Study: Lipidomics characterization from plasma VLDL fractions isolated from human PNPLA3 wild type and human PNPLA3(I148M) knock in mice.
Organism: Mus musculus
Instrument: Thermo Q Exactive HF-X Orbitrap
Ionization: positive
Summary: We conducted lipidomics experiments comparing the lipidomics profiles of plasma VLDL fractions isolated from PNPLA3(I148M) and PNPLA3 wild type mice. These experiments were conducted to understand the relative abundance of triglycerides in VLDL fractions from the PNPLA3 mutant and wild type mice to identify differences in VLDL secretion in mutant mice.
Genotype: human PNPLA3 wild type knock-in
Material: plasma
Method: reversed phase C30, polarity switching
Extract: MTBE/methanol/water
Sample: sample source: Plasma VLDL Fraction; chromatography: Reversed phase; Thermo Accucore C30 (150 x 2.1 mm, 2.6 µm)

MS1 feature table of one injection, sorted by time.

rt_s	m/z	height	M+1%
933	703.5408	1.4e5	-
934	610.5414	2.5e5	-
936	636.5570	6.3e5	41
936	641.5122	1.9e5	-
937	798.6306	2.4e5	-
937	521.4547	1.4e5	-
939	266.1967	1.5e5	-
940	1011.9075	2.5e5	73
941	1033.8902	2.2e5	81
942	614.5514	1.6e5	-
943	818.2259	3.3e5	61
943	283.1875	1.6e5	-
946	862.6332	4.2e5	77
946	728.5596	3.8e5	47
946	967.2277	1.9e5	77
947	784.5838	2.0e5	-
947	766.6118	1.7e5	-
948	294.1550	1.6e5	-
948	816.6398	1.4e5	-
949	663.5802	7.3e5	51
949	659.5140	2.1e5	-
949	730.6621	1.6e5	-
949	201.1234	1.5e5	-
950	658.6254	5.3e5	40
950	641.5986	4.2e5	49
950	224.8305	1.4e5	-
951	621.6300	2.1e5	-
951	297.1671	1.6e5	-
951	1021.8327	1.4e5	-
952	780.5913	2.1e5	-
952	643.6108	1.9e5	-
952	408.3323	1.7e5	-
952	223.0701	1.6e5	-
954	833.6510	2.8e5	51
954	632.5830	1.4e5	-
954	201.1598	1.4e5	-
955	826.6321	2.9e5	50
955	743.6778	1.6e5	-
955	814.7159	1.5e5	-
955	309.1306	1.5e5	-
955	220.9346	1.4e5	-
956	996.3104	3.2e5	92
956	759.6739	2.1e5	-
956	356.9093	1.4e5	-
956	246.1204	1.4e5	-
957	299.2580	3.3e5	-
957	346.3332	2.9e5	-
957	570.5477	2.8e5	-
957	786.6876	2.3e5	-
957	747.5234	1.9e5	59
957	864.6460	1.9e5	-
957	746.6602	1.8e5	-
957	725.6883	1.5e5	-
957	430.3643	1.4e5	-
958	770.6899	1.9e5	-
958	626.5146	1.8e5	-
958	726.6104	1.8e5	-
958	740.5790	1.7e5	-
958	751.6334	1.4e5	-
959	686.4398	1.8e5	-
959	231.1351	1.4e5	-
959	282.1175	1.4e5	-
960	338.2174	1.5e5	-
960	585.4775	1.5e5	-
960	488.5041	1.4e5	-
961	730.5753	7.9e5	42
962	496.3851	1.4e5	-
963	453.3982	1.5e5	-
965	578.6601	1.6e5	-
965	716.5530	1.4e5	-
966	356.2853	1.6e5	-
966	280.1761	1.5e5	-
967	231.1201	1.6e5	-
967	220.9347	1.4e5	-
968	207.0854	2.5e5	-
968	311.2557	1.5e5	-
969	226.1743	5.4e5	-
969	668.6177	1.7e5	-
969	366.1395	1.5e5	-
969	353.2299	1.4e5	-
969	251.2231	1.4e5	-
970	873.2689	2.8e5	-
970	883.2519	2.2e5	-
970	262.1131	1.7e5	-
970	302.2338	1.5e5	-
970	315.1225	1.4e5	-
970	268.1021	1.4e5	-
971	246.1013	6.4e5	-
971	899.2834	5.7e5	-
971	900.2835	5.3e5	-
971	901.2812	5.1e5	67
971	208.0556	4.6e5	-
971	208.3057	3.4e5	40
971	208.0619	3.1e5	-
971	874.2671	3.0e5	83
971	208.5552	2.9e5	-
971	208.3120	2.6e5	-
971	833.3351	2.5e5	-
971	235.1301	2.3e5	-
971	884.2529	2.2e5	-
971	208.5615	2.1e5	-
971	224.8312	1.8e5	-
971	369.3505	1.5e5	-
972	565.5670	7.5e5	36
972	457.2773	2.2e5	-
972	313.9962	2.1e5	-
972	497.4248	1.6e5	-
972	393.3335	1.5e5	-
972	414.2698	1.4e5	-
973	535.5025	1.9e5	-
973	295.2129	1.6e5	-
973	679.6354	1.4e5	-
974	587.5493	5.1e5	-
974	338.1080	1.9e5	-
975	782.5701	1.4e5	-
977	313.1168	1.7e5	-
978	293.1721	1.4e5	-
980	429.3188	1.5e5	-
980	421.3519	1.4e5	-
981	256.0869	1.4e5	-
981	274.2014	1.4e5	-
981	309.1672	1.4e5	-
982	453.3982	1.5e5	-
982	257.1360	1.4e5	-
983	712.6094	2.8e5	-
986	717.5639	2.3e5	-
986	713.6143	1.4e5	-
988	241.0696	1.4e5	-
989	506.4727	3.1e5	-
989	606.5097	3.0e5	-
989	227.1869	2.8e5	-
989	588.5563	2.4e5	49
989	846.6385	2.3e5	47
989	277.0693	1.6e5	-
990	369.3512	2.6e5	-
992	294.1551	1.9e5	-
992	772.2743	1.5e5	-
992	507.4752	1.4e5	-
995	648.5720	3.0e5	-
996	649.5750	2.1e5	-
996	220.9346	1.5e5	-
997	892.2444	2.2e5	-
998	804.5913	5.9e5	54
998	802.6328	4.3e5	55
998	893.2454	2.5e5	84
998	840.6479	2.1e5	-
998	610.5194	1.9e5	-
999	202.1438	1.5e5	-
1002	848.6543	3.7e5	-
1002	782.6062	2.1e5	-
1003	638.5724	2.5e5	41
1003	1071.3310	2.4e5	95
1003	1070.3284	2.2e5	-
1004	643.5278	1.4e5	-
1005	849.6569	2.0e5	-
1005	1071.9398	1.4e5	-
1007	372.2802	1.4e5	-
1007	667.6630	1.4e5	-
1007	716.5525	1.4e5	-
1010	294.9389	1.4e5	-
1012	774.6368	2.8e5	48
1012	748.6225	1.9e5	-
1012	719.6504	1.7e5	-
1012	850.6676	1.7e5	71
1012	503.4938	1.4e5	-
1012	280.1761	1.4e5	-
1013	268.1398	1.8e5	-
1013	703.5404	1.5e5	-
1013	665.5998	1.4e5	-
1014	496.3851	1.6e5	-
1014	204.1595	1.5e5	-
1014	295.2243	1.5e5	-
1014	281.1722	1.5e5	-
1014	215.1755	1.4e5	-
1016	214.2165	4.2e5	-
1016	242.0348	1.6e5	-
1016	744.6747	1.6e5	-
1017	780.5904	4.3e5	52
1017	252.1811	1.9e5	-
1018	255.0854	3.3e5	-
1018	577.5679	3.0e5	49
1018	1071.9395	2.0e5	-
1018	224.8306	1.8e5	-
1018	689.6443	1.8e5	-
1018	222.1348	1.7e5	-
1018	249.1557	1.7e5	-
1018	313.9962	1.5e5	-
1018	409.2550	1.5e5	-
1018	321.2643	1.4e5	-
1019	505.5095	4.4e5	40
1019	948.2853	3.8e5	83
1019	226.5597	2.8e5	-
1019	226.8099	2.4e5	-
1019	226.8168	2.0e5	-
1019	226.5667	2.0e5	-
1019	203.1504	1.5e5	-
1019	201.1598	1.5e5	-
1020	973.3022	6.2e5	-
1020	947.2866	2.6e5	-
1020	227.0595	2.0e5	-
